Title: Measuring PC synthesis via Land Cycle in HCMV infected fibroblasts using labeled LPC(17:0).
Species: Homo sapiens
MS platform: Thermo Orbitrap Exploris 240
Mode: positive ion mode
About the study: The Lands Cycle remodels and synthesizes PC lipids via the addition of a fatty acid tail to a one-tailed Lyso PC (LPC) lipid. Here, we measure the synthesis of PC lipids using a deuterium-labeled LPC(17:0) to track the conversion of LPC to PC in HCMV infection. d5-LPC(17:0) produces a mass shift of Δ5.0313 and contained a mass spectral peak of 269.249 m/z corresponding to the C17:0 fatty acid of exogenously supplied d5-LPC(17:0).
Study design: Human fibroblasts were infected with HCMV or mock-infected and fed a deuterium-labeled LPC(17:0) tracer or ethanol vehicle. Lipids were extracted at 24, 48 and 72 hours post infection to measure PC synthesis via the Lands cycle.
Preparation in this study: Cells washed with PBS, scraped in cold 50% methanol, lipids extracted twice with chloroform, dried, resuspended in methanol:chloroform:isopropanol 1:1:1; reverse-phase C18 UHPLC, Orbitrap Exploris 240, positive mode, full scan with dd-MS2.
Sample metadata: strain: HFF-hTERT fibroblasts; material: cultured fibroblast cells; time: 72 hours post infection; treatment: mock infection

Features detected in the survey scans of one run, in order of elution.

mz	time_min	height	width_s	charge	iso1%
864.8532	14.16	1.0e5	5	1	79
785.7143	14.16	9.2e4	5	1	50
369.3516	14.16	6.0e4	5	-	-
703.5850	14.16	4.8e4	29	-	-
780.7595	14.18	9.2e4	5	1	56
1457.2722	14.18	6.1e4	9	1	88
964.9238	14.18	5.1e4	8	-	-
1276.8548	14.19	5.2e4	3	2	115
1313.8625	14.30	4.6e4	4	2	103
1459.2848	14.36	4.5e4	21	1	84
1351.3713	14.44	6.1e4	4	2	95
772.2738	14.45	4.1e4	76	-	-
1388.8817	14.54	5.7e4	4	2	133
979.8522	14.68	4.0e4	30	-	-
647.4585	14.77	4.1e4	47	-	-
1499.9090	14.86	6.5e4	3	1	114
1501.4071	14.86	6.4e4	3	-	-
585.4835	14.95	4.0e4	6	-	-
1538.9185	14.97	4.0e4	5	-	-
954.8481	14.98	4.8e4	7	-	-
601.4866	15.03	4.1e4	163	-	-
447.3468	15.04	5.3e4	14	-	-
382.3164	15.08	4.0e4	30	-	-
1331.2501	15.20	6.0e4	4	1	119
1648.4465	15.22	4.8e4	4	1	103
1648.9505	15.22	4.4e4	4	2	113
349.2589	15.23	4.5e4	110	-	-
1685.4563	15.31	4.2e4	3	2	104
509.4563	15.31	4.0e4	28	-	-
811.7582	15.33	4.0e4	81	-	-
536.3372	15.33	3.9e4	42	-	-
565.4345	15.48	4.0e4	57	-	-
517.4467	15.54	8.6e4	214	-	-
410.3477	15.55	7.4e4	43	-	-
279.0933	15.55	5.0e4	45	-	-
454.3740	15.56	8.6e4	251	-	-
399.3665	15.56	7.6e4	42	-	-
713.6485	15.56	7.6e4	5	-	-
648.5256	15.56	5.7e4	19	-	-
968.8631	15.56	4.3e4	19	-	-
613.5153	15.56	3.9e4	6	-	-
223.0637	15.64	4.1e4	102	-	-
579.4021	15.78	4.7e4	79	-	-
631.4822	15.78	4.5e4	59	-	-
590.5358	15.78	4.0e4	124	-	-
531.4622	15.82	5.9e4	90	-	-
410.1656	15.86	5.2e4	21	-	-
330.3366	15.89	4.1e4	32	-	-
258.2701	15.94	5.9e4	23	-	-
978.8486	16.00	5.4e4	18	-	-
882.7603	16.09	4.8e4	13	-	-
428.2797	16.10	4.0e4	20	-	-
339.1544	16.19	4.1e4	37	-	-
559.4936	16.20	5.4e4	84	-	-
396.3472	16.21	4.8e4	20	-	-
480.3225	16.34	4.3e4	46	-	-
210.1206	16.37	7.4e4	316	-	-
675.5086	16.39	4.0e4	50	-	-
930.8474	16.39	4.0e4	5	-	-
690.5002	16.40	4.0e4	19	-	-
611.4136	16.42	5.8e4	200	-	-
497.3817	16.53	1.1e5	256	-	-
740.6765	16.53	1.0e5	6	1	39
962.9080	16.53	1.0e5	6	-	-
728.6665	16.53	7.7e4	4	-	-
935.8825	16.53	6.1e4	4	1	53
970.8788	16.53	4.5e4	20	-	-
286.3013	16.53	4.3e4	18	-	-
908.7759	16.54	4.6e4	7	-	-
665.5695	16.72	5.2e4	71	-	-
443.2308	16.74	6.0e4	23	-	-
772.2738	16.74	4.3e4	43	-	-
786.4942	16.74	4.0e4	14	-	-
613.5146	16.78	4.3e4	3	-	-
902.7294	16.81	3.9e4	18	-	-
472.2174	16.83	7.6e4	73	-	-
438.2755	16.84	4.2e4	364	-	-
509.2122	16.89	5.2e4	59	-	-
512.4155	16.89	4.1e4	37	-	-
517.2196	16.90	7.6e4	366	-	-
498.3844	16.91	4.4e4	44	-	-
906.8461	16.92	4.0e4	24	-	-
223.0637	16.95	3.9e4	57	-	-
471.2141	16.97	2.1e5	510	-	-
904.7452	16.97	4.2e4	25	-	-
603.1403	16.98	4.7e4	23	-	-
382.1708	17.04	1.8e5	393	-	-
569.3667	17.04	1.7e5	403	-	-
531.2717	17.04	1.3e5	395	-	-
225.1962	17.04	7.0e4	387	-	-
454.2279	17.04	5.1e4	156	-	-
804.5046	17.04	4.0e4	29	-	-
628.5511	17.05	4.1e5	411	-	-
450.3578	17.05	2.6e5	410	-	-
398.3629	17.05	2.4e5	497	-	-
520.4359	17.05	2.2e5	458	-	-
644.5733	17.05	1.7e5	414	-	-
564.4317	17.05	1.6e5	557	-	-
657.5856	17.05	1.5e5	133	-	-
586.4525	17.05	1.3e5	333	-	-
610.4103	17.05	1.3e5	202	-	-
750.5585	17.05	9.8e4	7	-	-
488.3371	17.05	8.5e4	127	-	-
554.3477	17.05	8.3e4	41	-	-
944.8631	17.05	5.0e4	81	-	-
968.8629	17.05	4.6e4	46	-	-
450.2850	17.05	4.3e4	6	-	-
341.3050	17.05	4.2e4	61	-	-
480.3954	17.05	4.1e4	68	-	-
438.3788	17.05	4.1e4	132	-	-
585.4834	17.05	4.1e4	36	-	-
613.5147	17.05	4.0e4	8	-	-
488.3007	17.06	1.2e5	190	-	-
393.2907	17.06	9.6e4	294	-	-
390.2276	17.07	4.2e4	34	-	-
535.1526	17.18	7.5e4	350	-	-
419.3157	17.20	2.3e5	609	-	-
454.3971	17.20	5.7e4	86	-	-
676.5570	17.20	4.6e4	11	-	-
658.5890	17.20	4.5e4	15	-	-
700.6355	17.21	1.2e5	322	-	-
810.7546	17.21	8.7e4	4	-	-
646.4734	17.21	5.7e4	6	-	-
573.4402	17.21	5.4e4	69	-	-
762.4577	17.21	4.8e4	45	-	-
989.9283	17.21	4.2e4	14	-	-
918.8477	17.21	4.1e4	20	-	-
295.1903	17.28	4.2e4	57	-	-
409.1622	17.29	1.9e5	447	-	-
274.2740	17.31	1.1e5	378	-	-
455.1677	17.31	5.7e4	40	-	-
420.2466	17.31	4.5e4	86	-	-
457.1987	17.32	4.7e4	57	-	-
401.1839	17.35	9.0e4	367	-	-
377.1961	17.36	1.0e5	406	-	-
474.3216	17.36	4.7e4	6	-	-
768.7077	17.38	5.0e4	32	-	-
512.2641	17.39	5.3e4	94	-	-
430.9137	17.40	4.5e4	9	-	-
491.2310	17.42	5.9e4	54	-	-
225.0429	17.42	4.4e4	67	-	-
558.4221	17.46	8.3e4	323	-	-
420.3192	17.49	7.9e4	105	-	-
381.2977	17.50	8.8e4	64	-	-
396.2286	17.50	4.6e4	23	-	-
579.2717	17.52	5.3e4	28	-	-
200.2009	17.52	4.4e4	60	-	-
499.1833	17.53	5.9e4	115	-	-
231.0062	17.53	4.6e4	200	-	-
503.4137	17.58	5.8e4	50	-	-
482.4051	17.59	5.1e4	16	-	-
562.4103	17.61	2.4e5	337	-	-
629.5545	17.61	1.7e5	204	-	-
548.3943	17.61	5.6e4	5	-	-
378.2181	17.61	4.1e4	46	-	-
570.3696	17.63	5.4e4	13	-	-
419.2432	17.64	1.4e5	428	-	-
472.4362	17.64	4.4e4	6	-	-
502.3527	17.65	3.7e5	440	-	-
660.4893	17.65	1.0e5	412	-	-
551.3558	17.65	7.9e4	112	-	-
506.3114	17.65	7.7e4	213	-	-
756.6988	17.65	5.0e4	23	-	-
763.7291	17.65	4.8e4	29	-	-
480.3226	17.65	4.5e4	52	-	-
493.2579	17.66	4.3e4	76	-	-
470.3687	17.68	6.0e4	37	-	-
503.1075	17.68	4.3e4	104	-	-
436.2333	17.68	4.0e4	136	-	-
678.3638	17.70	5.3e4	80	-	-
675.5084	17.75	4.2e4	69	-	-
395.2260	17.76	2.8e5	597	-	-
439.4622	17.76	5.5e4	52	-	-
460.3057	17.77	2.6e5	403	1	31
422.2174	17.77	2.1e5	499	-	-
470.2231	17.78	5.8e4	286	-	-
542.4262	17.79	1.4e5	447	-	-
838.7856	17.79	4.4e4	10	-	-
684.6137	17.81	2.4e5	155	-	-
359.2048	17.81	2.0e5	643	-	-
946.8789	17.81	6.1e4	4	-	-
811.7582	17.81	5.9e4	49	-	-
942.8478	17.81	5.6e4	31	-	-
989.9287	17.81	5.1e4	25	-	-
465.2677	17.81	4.4e4	41	-	-
485.2727	17.82	1.5e5	479	-	-
683.3191	17.86	1.3e5	279	1	53
526.2023	17.86	6.7e4	154	-	-
457.1364	17.87	1.0e5	232	-	-
526.3163	17.88	1.8e5	440	-	-
574.3164	17.88	5.9e4	46	-	-
935.8826	17.88	4.7e4	18	-	-
209.1172	17.89	4.4e5	652	-	-
600.5199	17.89	3.0e5	373	-	-
279.1590	17.89	1.6e5	601	1	24
494.4113	17.89	1.5e5	375	-	-
451.3613	17.89	8.8e4	97	-	-
467.2620	17.89	7.3e4	65	-	-
413.1931	17.89	5.2e4	87	-	-
462.1466	17.89	4.8e4	44	-	-
